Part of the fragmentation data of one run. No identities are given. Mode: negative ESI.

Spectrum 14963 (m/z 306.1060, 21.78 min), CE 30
61.9871=1000, 220.9339=127, 247.9796=35

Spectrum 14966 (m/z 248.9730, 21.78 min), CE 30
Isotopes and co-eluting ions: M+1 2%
112.9845=26, 154.9730=30, 248.9734=1000

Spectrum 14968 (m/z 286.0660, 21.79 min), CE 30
68.9945=232, 106.9852=51, 112.9845=1000, 217.9797=53

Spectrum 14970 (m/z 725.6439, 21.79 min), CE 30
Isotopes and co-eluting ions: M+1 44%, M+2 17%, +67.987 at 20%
82.8720=297, 93.0166=1000, 94.8869=302, 103.9931=378, 112.9843=678, 221.2561=351, 235.2581=282, 319.8777=298, 358.8224=327, 407.9673=344

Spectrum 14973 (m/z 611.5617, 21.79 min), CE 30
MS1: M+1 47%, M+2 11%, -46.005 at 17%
91.0208=59, 93.0166=1000, 100.0632=20, 132.8300=21, 196.8177=21, 224.1986=22, 237.1831=24, 263.1386=24, 591.5543=86, 595.5314=26, 611.5605=729

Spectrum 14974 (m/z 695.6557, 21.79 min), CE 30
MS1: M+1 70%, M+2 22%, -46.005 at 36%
59.8991=46, 59.9010=48, 77.9184=58, 83.0054=51, 91.0209=97, 93.0166=1000, 182.8372=57, 535.3776=65, 695.6543=474

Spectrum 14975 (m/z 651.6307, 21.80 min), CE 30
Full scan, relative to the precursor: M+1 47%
59.0126=176, 72.9921=203, 75.0076=362, 75.9356=142, 91.0209=549, 93.9969=148, 111.9994=159, 130.8938=138, 156.9242=149, 170.0544=154, 269.7666=169, 349.3379=165, 519.8611=178, 651.6313=1000

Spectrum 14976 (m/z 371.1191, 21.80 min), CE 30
60.9552=36, 68.9945=275, 98.0082=33, 112.9845=1000, 126.9038=46, 315.1785=39

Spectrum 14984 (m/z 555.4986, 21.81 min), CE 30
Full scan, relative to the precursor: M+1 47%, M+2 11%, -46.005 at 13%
91.0208=30, 93.0166=1000, 222.0294=23, 222.0396=86, 535.4937=82, 555.4982=908

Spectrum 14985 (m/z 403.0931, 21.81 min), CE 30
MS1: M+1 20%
61.0270=27, 75.0375=30, 100.9324=626, 102.1184=33, 112.9844=167, 115.9196=1000, 115.9438=32, 116.9271=33, 127.9469=33, 143.0206=36, 154.9318=72, 158.9747=722, 178.0270=33, 366.8056=31

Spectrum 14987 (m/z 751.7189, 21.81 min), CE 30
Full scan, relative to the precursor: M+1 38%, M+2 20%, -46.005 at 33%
61.9899=113, 93.0165=1000, 221.2405=116, 227.2792=134, 237.8480=111, 464.8985=116, 476.9564=118, 488.5630=147, 582.7654=123, 712.0469=118, 751.7165=447

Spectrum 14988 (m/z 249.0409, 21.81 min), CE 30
112.9845=727, 154.9729=1000

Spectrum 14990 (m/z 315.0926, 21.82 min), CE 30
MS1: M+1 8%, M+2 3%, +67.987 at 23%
68.9945=229, 112.9846=1000

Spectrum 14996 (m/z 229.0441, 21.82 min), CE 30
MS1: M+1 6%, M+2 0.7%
68.9945=281, 87.0552=24, 112.9845=1000, 113.0345=31, 115.0502=34, 196.9155=39

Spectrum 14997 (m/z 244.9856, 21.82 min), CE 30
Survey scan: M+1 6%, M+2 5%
112.9844=27, 118.9231=125, 180.9888=1000

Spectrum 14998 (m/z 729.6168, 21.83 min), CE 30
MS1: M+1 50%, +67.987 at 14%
161.0989=816, 165.1235=873, 220.8993=975, 295.9426=823, 394.6981=1000, 413.3805=808

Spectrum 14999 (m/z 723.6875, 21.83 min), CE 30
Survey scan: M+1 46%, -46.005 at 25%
91.0206=67, 93.0166=1000, 119.1534=60, 165.1255=68, 224.0170=194, 237.1604=80, 255.0178=63, 257.3108=67, 272.0011=70, 299.1805=60, 307.0140=73, 362.3741=69, 630.3064=63, 723.6863=438

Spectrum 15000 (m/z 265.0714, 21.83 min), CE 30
50.9805=102, 61.9871=137, 85.0651=109, 96.9594=98, 112.9845=1000, 115.0503=106, 128.0091=141, 129.0129=156, 132.8787=201, 152.0543=94, 170.9474=168, 172.8607=99, 197.0205=104, 219.2277=91, 224.0056=361, 229.0944=273

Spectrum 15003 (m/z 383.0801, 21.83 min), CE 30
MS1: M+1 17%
68.9945=112, 112.9845=1000, 147.1348=21, 175.9457=21, 222.2288=45, 222.2426=72, 345.9141=21

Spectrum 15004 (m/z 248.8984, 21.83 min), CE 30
112.9844=757, 154.9730=1000, 248.9015=212

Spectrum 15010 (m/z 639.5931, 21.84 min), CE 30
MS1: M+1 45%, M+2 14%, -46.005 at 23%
66.9183=27, 71.0659=23, 73.0101=27, 91.0208=52, 93.0166=1000, 117.9424=25, 224.1052=46, 290.3344=25, 322.9903=26, 416.4525=24, 619.5840=71, 639.5928=727

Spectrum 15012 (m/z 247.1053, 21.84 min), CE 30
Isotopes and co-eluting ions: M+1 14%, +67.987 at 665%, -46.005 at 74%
57.0333=89, 59.0489=166, 68.9755=41, 69.0784=32, 87.0552=151, 93.0167=38, 103.0389=64, 112.9845=123, 113.0345=1000, 117.0012=35, 152.8649=36, 201.0990=408, 223.9612=396

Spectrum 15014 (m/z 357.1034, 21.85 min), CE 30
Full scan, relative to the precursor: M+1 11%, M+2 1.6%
68.9945=215, 112.9845=1000

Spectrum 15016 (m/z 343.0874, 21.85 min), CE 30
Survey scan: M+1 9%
68.9945=283, 112.9845=1000, 221.0526=59, 221.0666=60

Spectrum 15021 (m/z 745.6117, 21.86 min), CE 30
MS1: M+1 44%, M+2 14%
57.0124=214, 82.0116=205, 85.9898=259, 176.8950=224, 193.8411=239, 223.1674=1000, 230.8151=287, 250.1799=249, 271.7950=268, 701.5333=250

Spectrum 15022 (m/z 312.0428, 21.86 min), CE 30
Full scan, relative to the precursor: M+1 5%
68.9945=149, 112.9845=1000, 223.1628=26

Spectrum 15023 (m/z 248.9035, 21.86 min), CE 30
112.9844=779, 154.9728=1000

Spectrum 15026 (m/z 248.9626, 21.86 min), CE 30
112.9845=811, 154.9729=1000, 221.1328=210

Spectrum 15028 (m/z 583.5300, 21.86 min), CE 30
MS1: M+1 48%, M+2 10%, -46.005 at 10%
65.8996=20, 65.9353=23, 91.0208=60, 93.0165=1000, 186.9367=23, 224.9201=29, 224.9308=37, 260.7142=20, 317.7490=21, 563.5229=93, 583.5295=931

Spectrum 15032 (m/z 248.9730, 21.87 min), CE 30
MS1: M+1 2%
112.9844=16, 154.9728=25, 248.9733=1000

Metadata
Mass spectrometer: Thermo Q Exactive HF-X Orbitrap
Run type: pooled QC
Method: reversed phase C30, polarity switching
Run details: sample source: Plasma VLDL Fraction; chromatography: Reversed phase; Thermo Accucore C30 (150 x 2.1 mm, 2.6 µm); sec fraction: QC Pool; material: Blood (plasma)
Title: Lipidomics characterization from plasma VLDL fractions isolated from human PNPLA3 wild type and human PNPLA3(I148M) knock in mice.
